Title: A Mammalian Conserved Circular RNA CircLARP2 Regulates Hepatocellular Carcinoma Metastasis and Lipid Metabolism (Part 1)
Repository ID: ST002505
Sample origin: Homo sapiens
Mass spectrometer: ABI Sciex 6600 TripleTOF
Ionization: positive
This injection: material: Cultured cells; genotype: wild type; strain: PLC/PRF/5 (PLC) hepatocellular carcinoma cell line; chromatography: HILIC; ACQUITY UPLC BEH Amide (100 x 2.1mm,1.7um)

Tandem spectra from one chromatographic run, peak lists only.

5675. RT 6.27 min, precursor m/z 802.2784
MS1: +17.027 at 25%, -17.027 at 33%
296.0619, 55
486.1024, 55
537.1849, 55
537.1979, 36
537.2273, 36
545.1382, 55
545.1776, 94
545.2072, 54
553.1269, 36
553.1599, 36
553.2029, 36
697.0264, 73
697.3306, 36
794.3099, 100

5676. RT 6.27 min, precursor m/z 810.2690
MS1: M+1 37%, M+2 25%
104.1088, 2
296.0644, 45
361.2086, 2
553.1666, 100
810.2745, 34

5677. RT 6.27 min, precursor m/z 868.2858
104.1059, 7
280.0930, 14
296.0595, 7
296.0813, 7
361.2060, 3
537.1654, 7
537.2077, 14
545.1743, 3
553.1500, 10
553.1797, 7
611.1467, 17
611.1815, 14
810.3185, 7
868.2855, 100

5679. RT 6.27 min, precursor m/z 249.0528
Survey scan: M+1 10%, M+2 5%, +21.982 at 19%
42.0343, 5
58.9933, 23
73.0109, 8
76.0435, 5
86.9929, 8
88.0407, 12
100.0231, 100
116.0192, 60
128.0174, 12
144.0190, 17
146.0311, 19
157.0449, 15
162.0269, 20
203.0583, 41

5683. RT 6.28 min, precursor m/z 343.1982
56.0520, 3
71.0740, 13
86.0988, 100

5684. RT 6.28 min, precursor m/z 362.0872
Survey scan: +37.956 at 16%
60.0819, 4
86.0988, 16
104.1073, 100
105.1105, 29
124.9955, 4
166.0620, 4
184.0745, 4
198.9721, 7
198.9840, 6
221.0201, 18
266.1049, 6
280.0882, 9
284.9964, 7
344.0600, 7

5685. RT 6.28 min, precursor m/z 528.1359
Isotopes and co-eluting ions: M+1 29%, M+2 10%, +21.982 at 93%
104.1073, 10
104.1145, 4
105.1076, 4
221.0076, 8
279.2140, 2
279.2328, 2
280.0905, 100
280.7989, 2

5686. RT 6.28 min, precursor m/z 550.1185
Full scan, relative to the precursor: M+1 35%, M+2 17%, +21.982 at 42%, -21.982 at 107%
104.1102, 36
112.0517, 3
198.9800, 3
221.0139, 13
249.0195, 3
258.1129, 35
279.2422, 3
280.0952, 100
288.0697, 5
293.0014, 3
305.0853, 3
377.0991, 5
506.1296, 5
550.1165, 11

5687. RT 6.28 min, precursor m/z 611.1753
104.1001, 8
220.9992, 3
221.0222, 13
258.1062, 3
258.1220, 3
279.2234, 3
280.0929, 100
296.0545, 3
296.0690, 8
355.0760, 3
611.1671, 13

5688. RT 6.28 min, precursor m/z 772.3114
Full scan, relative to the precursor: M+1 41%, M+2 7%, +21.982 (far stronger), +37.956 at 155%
104.0958, 3
104.1059, 5
258.1039, 27
272.1098, 3
280.0976, 5
361.2057, 3
515.0807, 3
515.2115, 100
520.9304, 3
537.1910, 3
537.2204, 3

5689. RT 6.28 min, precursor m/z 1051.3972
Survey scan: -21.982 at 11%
280.0905, 3
515.2243, 3
537.1683, 5
537.1910, 5
537.2139, 8
794.2896, 100
794.3885, 7
799.9709, 3
1048.0858, 3
1048.1132, 3

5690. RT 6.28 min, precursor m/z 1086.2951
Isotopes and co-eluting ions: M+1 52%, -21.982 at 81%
537.1780, 13
794.2816, 27
794.3212, 40
802.2539, 13
829.1710, 53
829.2236, 100
983.0885, 13
1051.3821, 13
1051.4186, 27

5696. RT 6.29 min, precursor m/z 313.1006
84.0406, 50
123.0379, 50
136.0758, 100
138.0533, 50
152.0402, 100
165.0549, 50
166.0421, 100
184.0516, 50
206.0771, 100
268.0707, 50
295.0688, 50
313.0971, 50

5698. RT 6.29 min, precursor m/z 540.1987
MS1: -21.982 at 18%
104.1059, 60
105.1062, 20
221.0160, 40
222.0220, 20
223.0155, 20
224.0261, 20
258.1107, 20
280.0858, 60
281.0886, 100
281.1121, 80
282.1096, 60
283.0900, 40
283.1136, 40
540.2014, 40

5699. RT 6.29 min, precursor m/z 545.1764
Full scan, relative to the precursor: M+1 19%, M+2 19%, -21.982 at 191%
86.0909, 11
86.1014, 23
104.1059, 45
221.0097, 11
221.0181, 11
236.9921, 11
280.0764, 34
280.0905, 23
296.0666, 34
296.0738, 23
427.0270, 100
486.0959, 94
486.1300, 56
545.1838, 45

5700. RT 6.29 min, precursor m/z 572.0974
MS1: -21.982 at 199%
104.1130, 11
221.0118, 19
221.0264, 8
221.0389, 4
280.0929, 100
280.1258, 7
482.9996, 4

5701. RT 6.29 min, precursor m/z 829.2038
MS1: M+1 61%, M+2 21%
104.1087, 5
258.1062, 2
258.1152, 2
280.0905, 10
296.0641, 4
537.1715, 7
537.1943, 9
545.1871, 2
564.1198, 2
572.0811, 9
572.1013, 12
572.2559, 2
826.5712, 2
829.2033, 100

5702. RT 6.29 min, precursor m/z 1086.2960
280.0999, 7
572.1013, 3
572.1215, 3
829.2155, 29
829.2640, 3
1086.3009, 100

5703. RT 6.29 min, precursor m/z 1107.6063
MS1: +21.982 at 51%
1086.2684, 3
1086.3102, 2
1086.5695, 2
1104.1072, 2
1107.6119, 100

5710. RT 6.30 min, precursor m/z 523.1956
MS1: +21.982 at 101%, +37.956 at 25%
104.0986, 18
240.0868, 36
248.0491, 18
266.1001, 36
280.0786, 18
280.0951, 18
310.1103, 36
310.1301, 100
369.1810, 18
464.0931, 18
464.1052, 18
464.1173, 55
464.1476, 18
523.1904, 73

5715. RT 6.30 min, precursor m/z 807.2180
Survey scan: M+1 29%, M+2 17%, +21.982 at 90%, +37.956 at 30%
104.1101, 10
258.1015, 5
258.1151, 15
280.0668, 5
280.0903, 26
361.1895, 5
515.1921, 10
515.2208, 10
537.2168, 40
550.1030, 20
550.1327, 46
763.1977, 10
763.2443, 15
807.2164, 100

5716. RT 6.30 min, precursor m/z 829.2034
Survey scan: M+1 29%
104.1029, 2
221.0284, 2
280.0903, 10
296.0664, 2
361.1895, 2
361.2082, 2
537.1582, 2
537.2038, 8
564.1395, 3
572.0942, 10
572.1345, 5
807.2483, 2
829.2028, 100

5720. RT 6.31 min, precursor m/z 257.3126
60.0764, 25
83.0592, 50
86.0974, 25
104.1044, 75
104.1101, 50
108.0554, 25
110.0702, 100
124.9939, 25
166.0909, 25

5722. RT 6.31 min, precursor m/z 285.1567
69.0275, 2
70.0693, 4
82.0620, 2
84.0547, 2
94.0548, 2
98.0652, 2
107.0585, 2
109.0773, 8
119.0538, 4
119.0630, 6
122.0702, 2
136.0856, 100
153.1128, 35
178.1028, 4

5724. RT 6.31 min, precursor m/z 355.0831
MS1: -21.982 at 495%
58.0644, 14
97.0257, 42
97.0326, 28
104.1029, 14
136.0610, 56
174.0121, 28
226.0475, 100
250.0938, 56
250.1071, 42
292.0422, 14
292.0543, 14
298.1082, 28
310.0559, 14
310.0781, 14

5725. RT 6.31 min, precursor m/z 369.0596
70.0611, 9
167.9815, 17
169.9963, 100
180.9836, 17
203.0381, 9
204.0486, 9
223.0217, 9
252.0488, 9
262.0492, 17
279.0706, 17
281.0719, 9
325.0469, 9
325.0748, 9
369.0595, 9

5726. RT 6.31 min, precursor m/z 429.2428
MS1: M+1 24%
46.0622, 16
70.0623, 32
104.1144, 16
116.0721, 32
158.1226, 16
180.0076, 16
251.1060, 32
255.1458, 16
259.8790, 16
314.1944, 48
332.1794, 32
332.1999, 64
342.1727, 48
429.2423, 100

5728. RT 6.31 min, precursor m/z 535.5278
280.0974, 100
355.0837, 100

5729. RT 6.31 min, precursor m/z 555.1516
86.0948, 11
104.1015, 28
104.1115, 38
205.1118, 6
221.0221, 17
236.9941, 6
238.9798, 6
239.0037, 11
280.0833, 17
280.1068, 11
281.0884, 6
296.0664, 30
297.0537, 11
298.0718, 100

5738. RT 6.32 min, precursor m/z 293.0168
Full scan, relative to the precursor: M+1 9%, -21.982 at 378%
84.0457, 100
116.0675, 20
119.9985, 80
174.0138, 20
203.0360, 40
205.9901, 80

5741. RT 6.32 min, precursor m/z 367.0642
150.9728, 7
165.9911, 14
166.9902, 7
168.0050, 100
178.9927, 7
192.0772, 10
233.0259, 7
250.0447, 7
250.0603, 14
262.0376, 7
262.0649, 14
277.0716, 10
321.0637, 10
323.0811, 10

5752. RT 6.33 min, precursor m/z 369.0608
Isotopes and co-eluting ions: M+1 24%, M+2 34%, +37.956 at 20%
83.0554, 3
110.0716, 3
112.0843, 3
152.9666, 6
167.9832, 13
167.9941, 10
170.0035, 100
180.9797, 10
235.0424, 6
237.0394, 10
252.0642, 6
264.0500, 13
279.0704, 10
323.0533, 6

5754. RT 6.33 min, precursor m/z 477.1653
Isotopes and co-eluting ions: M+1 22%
86.0895, 4
86.1000, 7
104.1072, 37
220.0599, 4
221.0178, 40
279.2301, 4
280.0925, 100

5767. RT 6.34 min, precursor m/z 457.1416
86.0909, 4
104.1029, 24
198.9739, 8
200.0338, 6
221.0137, 56
280.0927, 100
288.0575, 3
302.0760, 3

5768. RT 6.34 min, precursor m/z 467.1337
104.1029, 3
155.0349, 1
203.0461, 2
203.0581, 2
210.0090, 1
221.0158, 5
280.0832, 9
286.9995, 1
287.0781, 7
294.0460, 1
335.1054, 3
377.1043, 1
421.0801, 1
467.1373, 100

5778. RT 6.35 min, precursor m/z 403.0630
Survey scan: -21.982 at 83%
84.0805, 4
131.0512, 4
140.0815, 8
187.9746, 17
189.9913, 8
204.0104, 8
233.9837, 50
235.9892, 79
247.9981, 24
250.0182, 100
251.0035, 17
264.0685, 8
359.0694, 17
359.0960, 8

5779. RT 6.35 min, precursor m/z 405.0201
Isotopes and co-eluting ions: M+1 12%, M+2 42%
156.0707, 10
156.0830, 10
189.9720, 10
203.9823, 15
205.9599, 15
206.0023, 15
235.9763, 20
237.9924, 41
249.9538, 15
249.9715, 20
249.9893, 15
251.9617, 100
251.9952, 24
252.0130, 15

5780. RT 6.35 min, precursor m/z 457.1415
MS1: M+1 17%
71.0692, 2
86.0948, 7
104.1072, 53
198.9779, 12
200.0437, 21
221.0116, 53
279.2138, 2
279.2349, 5
280.0927, 100
288.0527, 2
288.0647, 2
358.1114, 2
457.1384, 5

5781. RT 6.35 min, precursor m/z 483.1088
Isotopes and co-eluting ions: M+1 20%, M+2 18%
70.0611, 7
89.0601, 7
104.1087, 20
221.0012, 7
236.9789, 7
240.1391, 13
280.0809, 7
280.1044, 13
296.0542, 7
368.1880, 7
483.1073, 100

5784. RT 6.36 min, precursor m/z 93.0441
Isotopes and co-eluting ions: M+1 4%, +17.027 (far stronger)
66.0334, 100
93.0463, 100

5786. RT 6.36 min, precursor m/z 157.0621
54.0316, 4
56.0467, 13
57.0516, 9
67.0363, 6
81.0430, 9
82.0518, 53
83.0579, 72
84.0624, 46
93.0409, 6
94.0507, 46
95.0537, 6
96.0647, 9
110.0658, 21
111.0706, 100

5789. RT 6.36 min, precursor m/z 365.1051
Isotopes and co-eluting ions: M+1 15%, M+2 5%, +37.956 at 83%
104.0986, 20
123.0502, 20
146.0139, 20
150.0539, 40
165.0475, 20
185.0403, 20
188.0516, 60
189.1110, 20
200.0378, 60
200.0517, 40
203.0561, 100
221.0199, 40
275.0754, 40
320.0876, 40

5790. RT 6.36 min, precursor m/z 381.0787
152.9841, 9
164.9915, 9
167.9923, 9
168.0069, 35
168.0197, 17
180.0000, 17
180.0132, 9
182.0286, 100
210.0211, 9
247.0452, 9
249.0614, 9
254.0717, 9
291.0967, 17
335.0797, 17

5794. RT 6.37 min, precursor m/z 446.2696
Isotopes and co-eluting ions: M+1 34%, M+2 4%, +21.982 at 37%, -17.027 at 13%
113.0639, 14
115.0840, 28
132.1038, 14
211.1161, 76
219.1437, 42
228.1524, 42
298.1542, 42
315.1764, 28
316.1576, 28
333.1866, 100
358.2177, 28
416.1521, 28
428.2529, 28
428.2674, 28

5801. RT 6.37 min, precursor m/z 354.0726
86.0961, 100
86.1013, 33
98.9872, 33
132.9887, 67
146.0275, 33
162.9528, 100
221.0137, 33
244.0857, 33
283.1086, 33
294.9985, 33

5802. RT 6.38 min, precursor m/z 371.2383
70.0634, 51
112.0799, 25
116.0630, 25
129.1024, 25
136.0576, 38
155.0786, 38
155.0909, 25
157.1046, 25
171.9992, 100
199.1146, 38
215.1349, 64
272.1606, 38
272.1745, 38
371.2357, 51

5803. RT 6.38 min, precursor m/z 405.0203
70.0623, 9
189.9622, 9
191.0814, 9
203.9401, 9
223.9754, 13
235.9698, 18
237.9880, 22
249.9493, 18
249.9893, 18
251.9639, 100
252.0107, 22
252.9910, 13
267.9532, 13
361.0612, 13

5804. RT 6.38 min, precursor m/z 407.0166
158.0466, 14
180.0716, 7
193.9729, 7
207.9633, 14
237.9577, 7
239.9910, 14
244.1735, 14
251.9416, 40
251.9661, 14
253.9597, 100
268.9777, 14
347.2130, 14
362.0712, 14
362.0899, 27

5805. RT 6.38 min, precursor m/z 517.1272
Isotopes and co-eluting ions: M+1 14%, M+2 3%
104.1043, 16
221.0178, 21
260.0194, 2
280.0926, 100

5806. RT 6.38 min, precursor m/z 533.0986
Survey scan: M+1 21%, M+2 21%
86.0909, 6
104.1072, 46
221.0137, 11
221.0304, 11
221.0387, 6
236.9832, 17
280.0973, 65
295.1337, 6
296.0615, 100
315.1714, 6
358.2071, 6
503.1492, 6
515.2876, 11

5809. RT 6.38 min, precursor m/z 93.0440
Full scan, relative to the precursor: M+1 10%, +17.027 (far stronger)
66.0322, 100

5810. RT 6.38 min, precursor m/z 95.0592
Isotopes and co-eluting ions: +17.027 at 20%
41.0399, 100
68.0468, 100
95.0564, 50
95.0619, 100

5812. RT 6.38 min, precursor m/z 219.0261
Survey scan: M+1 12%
85.0795, 100
112.1141, 100

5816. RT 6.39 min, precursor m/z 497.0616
104.1087, 3
167.9778, 7
198.9759, 17
216.9857, 3
242.0177, 5
260.0285, 100
436.0144, 3

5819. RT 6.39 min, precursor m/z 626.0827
221.0325, 6
235.9914, 3
260.0240, 6
260.0308, 3
275.9875, 3
280.0833, 6
295.0276, 3
389.0571, 69
409.9720, 100
471.0178, 66
497.0561, 6
565.0343, 9
565.0577, 6
624.1652, 6

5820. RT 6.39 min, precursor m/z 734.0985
198.9839, 2
260.0240, 7
392.0480, 1
436.0115, 2
436.0233, 2
497.0749, 30
550.9108, 1
673.0464, 4
673.0682, 4
673.1047, 1
731.8297, 2
731.8525, 1
734.1085, 100

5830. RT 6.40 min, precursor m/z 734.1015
260.0240, 3
396.9518, 1
436.0144, 1
497.0655, 24
550.9339, 1
673.0719, 2
731.7916, 1
731.8145, 1
734.1047, 100

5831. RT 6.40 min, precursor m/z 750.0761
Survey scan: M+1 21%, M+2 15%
260.0195, 3
260.0376, 1
275.9992, 9
451.9674, 1
452.0003, 1
497.0623, 23
513.0350, 23
566.8997, 1
688.9944, 3
689.0534, 2
734.0667, 1
734.0857, 5
734.1466, 1
750.0788, 100

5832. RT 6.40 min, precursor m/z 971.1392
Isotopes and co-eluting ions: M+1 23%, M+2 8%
734.1161, 3
971.1358, 100

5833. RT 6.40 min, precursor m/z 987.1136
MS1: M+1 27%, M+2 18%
513.0350, 1
734.0971, 5
750.0442, 3
750.0942, 4
750.1096, 2
926.0886, 1
971.0789, 1
971.1664, 2
984.0310, 1
987.1147, 100

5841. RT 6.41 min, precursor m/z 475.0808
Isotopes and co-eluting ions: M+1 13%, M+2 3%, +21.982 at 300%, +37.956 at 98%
106.0185, 2
129.1007, 2
167.9759, 13
185.9895, 4
198.9718, 24
216.1315, 3
242.0197, 3
260.0238, 100
321.9707, 2
329.2123, 2

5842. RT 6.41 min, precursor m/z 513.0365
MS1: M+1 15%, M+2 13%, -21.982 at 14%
198.9738, 8
214.9453, 14
260.0351, 14
275.9967, 100
451.9761, 4

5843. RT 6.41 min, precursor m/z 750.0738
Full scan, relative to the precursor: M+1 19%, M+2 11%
198.9698, 6
214.9370, 3
260.0238, 9
276.0013, 48
435.9906, 6
436.0288, 6
497.0557, 85
513.0346, 100
513.0951, 8
688.9681, 6
689.0123, 16
689.0345, 11
689.0787, 6
747.7325, 6

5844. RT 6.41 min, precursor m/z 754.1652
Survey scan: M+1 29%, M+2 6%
104.1115, 12
221.0240, 3
279.2160, 2
280.0995, 72
497.0463, 7
497.0714, 3
497.0839, 2
499.1005, 2
517.1264, 21
525.1268, 3
693.1016, 3
750.0629, 3
750.0821, 3
754.1671, 100

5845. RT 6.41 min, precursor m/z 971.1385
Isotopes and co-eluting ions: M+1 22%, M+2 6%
734.1080, 4
971.1439, 100

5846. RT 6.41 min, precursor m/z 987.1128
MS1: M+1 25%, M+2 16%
497.0588, 1
513.0283, 1
734.0889, 4
750.0744, 4
750.1321, 1
926.0280, 1
926.0964, 1
971.1176, 1
971.1701, 1
983.9950, 1
984.0259, 1
984.0612, 1
987.1183, 100

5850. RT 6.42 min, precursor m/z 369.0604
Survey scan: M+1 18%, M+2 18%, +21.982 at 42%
140.9843, 4
142.9953, 4
152.9788, 6
167.9795, 7
167.9904, 12
168.0014, 6
169.0046, 4
169.9999, 100
187.0258, 4
197.9978, 4
252.0530, 7
252.0686, 6
264.0591, 6
325.0745, 7

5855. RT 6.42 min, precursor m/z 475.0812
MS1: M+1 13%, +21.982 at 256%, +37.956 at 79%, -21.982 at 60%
167.9795, 6
198.9738, 16
260.0284, 100

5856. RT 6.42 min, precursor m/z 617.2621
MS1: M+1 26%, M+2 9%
167.9777, 1
242.1137, 1
260.0147, 2
276.0037, 1
351.1569, 1
351.1806, 1
389.1205, 1
389.1483, 1
401.9676, 1
402.1310, 1
471.2096, 1
504.1960, 3
615.3143, 2
617.2643, 100

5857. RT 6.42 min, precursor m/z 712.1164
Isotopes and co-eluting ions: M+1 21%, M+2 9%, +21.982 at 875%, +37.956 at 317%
198.9718, 4
238.0465, 6
260.0261, 10
436.0112, 6
495.5061, 3
497.0682, 100
589.9745, 3
589.9984, 3
617.2504, 3
620.0500, 3
651.0417, 6
712.1201, 10

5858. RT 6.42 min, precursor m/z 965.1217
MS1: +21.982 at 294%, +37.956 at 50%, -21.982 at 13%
497.0620, 2
566.8826, 2
566.9127, 3
627.9410, 2
627.9691, 2
689.0087, 2
728.0781, 2
750.0898, 15
750.1514, 2
904.0098, 2
904.0267, 3
904.0816, 7
962.0479, 2
965.1100, 100

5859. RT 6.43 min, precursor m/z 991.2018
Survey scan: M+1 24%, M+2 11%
104.1014, 2
104.1143, 3
280.0831, 2
517.1168, 1
517.1423, 2
728.0706, 1
734.0737, 3
734.1118, 2
754.1401, 4
754.1942, 5
965.1232, 2
965.2017, 2
988.1164, 2
991.1932, 100

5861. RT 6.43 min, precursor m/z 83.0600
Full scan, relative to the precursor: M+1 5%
42.0352, 100
56.0540, 75
66.0390, 25

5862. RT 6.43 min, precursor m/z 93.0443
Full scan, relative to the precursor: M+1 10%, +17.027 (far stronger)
66.0368, 67
93.0422, 100

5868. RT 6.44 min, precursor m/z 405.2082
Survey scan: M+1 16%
70.0669, 7
74.0616, 18
112.0902, 13
116.0720, 9
144.0778, 9
158.0959, 11
175.1166, 33
213.0807, 11
241.1329, 9
259.1408, 21
328.1524, 9
352.1608, 18
387.2046, 9
405.2027, 100

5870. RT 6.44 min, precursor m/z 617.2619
175.0905, 1
238.0421, 2
251.1057, 1
260.0124, 1
260.0283, 3
350.0280, 1
351.1568, 1
372.1186, 1
389.1454, 1
402.1056, 1
471.1820, 3
471.2034, 2
504.1959, 2
617.2642, 100

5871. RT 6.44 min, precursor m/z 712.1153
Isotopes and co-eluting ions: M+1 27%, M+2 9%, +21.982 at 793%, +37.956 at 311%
238.0356, 4
238.0616, 4
260.0283, 6
435.9935, 6
436.0052, 8
497.0525, 100
590.0256, 4
651.0308, 4
651.0630, 6
712.1161, 6

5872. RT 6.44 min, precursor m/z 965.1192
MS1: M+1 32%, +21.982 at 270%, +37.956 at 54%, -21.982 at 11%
497.0650, 1
566.9159, 4
627.9268, 1
627.9549, 1
667.0294, 1
688.9642, 1
689.0159, 1
750.0781, 14
904.0054, 2
904.0307, 4
904.0603, 8
904.1110, 3
962.1087, 2
965.1229, 100

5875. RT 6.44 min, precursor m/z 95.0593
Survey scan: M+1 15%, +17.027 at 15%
42.0352, 100
95.0563, 50

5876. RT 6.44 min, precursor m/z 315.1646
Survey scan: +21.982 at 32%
70.0646, 100
84.0405, 25
84.0843, 25
90.0534, 25
115.0930, 25
183.0841, 25
200.0992, 50
201.0824, 50
201.0984, 25

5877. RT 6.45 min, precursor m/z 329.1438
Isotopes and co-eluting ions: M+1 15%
80.0517, 9
84.0559, 27
98.9787, 9
98.9885, 18
119.0583, 9
123.0813, 9
134.0733, 36
136.0789, 27
150.0934, 9
151.0953, 61
153.1091, 9
162.0624, 9
180.0772, 36
197.0991, 100

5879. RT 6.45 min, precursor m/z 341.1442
70.0634, 10
73.0228, 5
115.0342, 5
133.0437, 10
163.0227, 5
192.0791, 100
193.0677, 27
208.0989, 5
209.0995, 27
211.0670, 10
234.0954, 51
306.1043, 19
324.1251, 15
341.1438, 10

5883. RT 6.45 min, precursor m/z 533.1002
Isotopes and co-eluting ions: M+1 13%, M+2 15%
104.1071, 26
221.0114, 18
221.0219, 9
236.9809, 9
236.9939, 48
280.0924, 51
280.1254, 9
296.0347, 9
296.0637, 100
296.1024, 18

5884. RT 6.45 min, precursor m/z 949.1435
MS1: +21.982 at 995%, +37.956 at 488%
104.1100, 4
497.0493, 4
497.0713, 4
550.9301, 8
550.9465, 8
611.9724, 4
673.0385, 4
731.8138, 4
734.1078, 100
741.6619, 4
844.0742, 4
888.0801, 8
888.0927, 12
946.1269, 8

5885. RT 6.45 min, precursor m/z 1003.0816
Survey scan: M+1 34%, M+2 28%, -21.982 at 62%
276.0083, 2
497.0619, 2
513.0536, 5
528.9947, 2
529.0335, 2
734.0735, 5
750.0204, 5
750.0897, 18
750.1089, 15
750.1396, 2
766.0297, 5
766.0607, 7
766.1074, 5
1003.0806, 100

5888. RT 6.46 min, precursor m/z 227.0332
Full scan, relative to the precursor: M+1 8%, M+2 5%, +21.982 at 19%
44.0457, 11
58.0270, 11
72.0833, 11
76.0374, 33
83.0580, 22
96.0743, 11
105.9911, 44
107.0556, 11
110.0673, 44
110.0747, 11
124.0045, 100
124.0781, 44
136.0806, 11
156.0707, 11

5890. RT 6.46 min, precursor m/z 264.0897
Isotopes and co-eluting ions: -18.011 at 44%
61.0091, 75
72.0439, 25
81.0734, 25
82.0595, 25
89.0429, 25
102.0471, 25
103.0204, 25
116.0660, 50
127.0113, 25
133.0211, 50
133.0325, 75
144.0695, 75
172.0582, 50
174.0602, 100

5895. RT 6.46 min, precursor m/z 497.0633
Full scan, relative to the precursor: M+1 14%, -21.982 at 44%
167.9778, 8
185.9839, 3
198.9680, 14
216.9836, 3
216.9960, 3
242.0023, 3
242.0242, 3
259.2202, 3
260.0285, 100
436.0027, 8
436.0173, 6
467.2710, 3

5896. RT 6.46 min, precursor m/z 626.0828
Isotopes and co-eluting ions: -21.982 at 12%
221.0200, 8
260.0240, 8
389.0460, 73
389.0737, 59
409.9606, 100
470.9781, 16
471.0178, 53
497.2534, 16
565.0309, 16
624.0950, 8
624.1406, 8

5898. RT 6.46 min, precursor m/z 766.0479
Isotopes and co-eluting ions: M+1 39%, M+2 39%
275.9852, 9
275.9992, 18
291.9654, 18
291.9822, 18
497.0498, 9
513.0286, 82
513.0604, 27
528.9887, 18
529.0242, 18
551.0790, 18
705.0060, 18
734.0932, 27
734.1275, 27
766.0536, 100

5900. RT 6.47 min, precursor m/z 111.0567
41.0417, 18
54.0347, 9
54.0409, 18
56.0509, 18
57.0527, 27
67.0386, 18
70.0670, 9
81.0430, 44
82.0531, 100
83.0592, 18
94.0521, 18
95.0674, 18
96.0702, 9
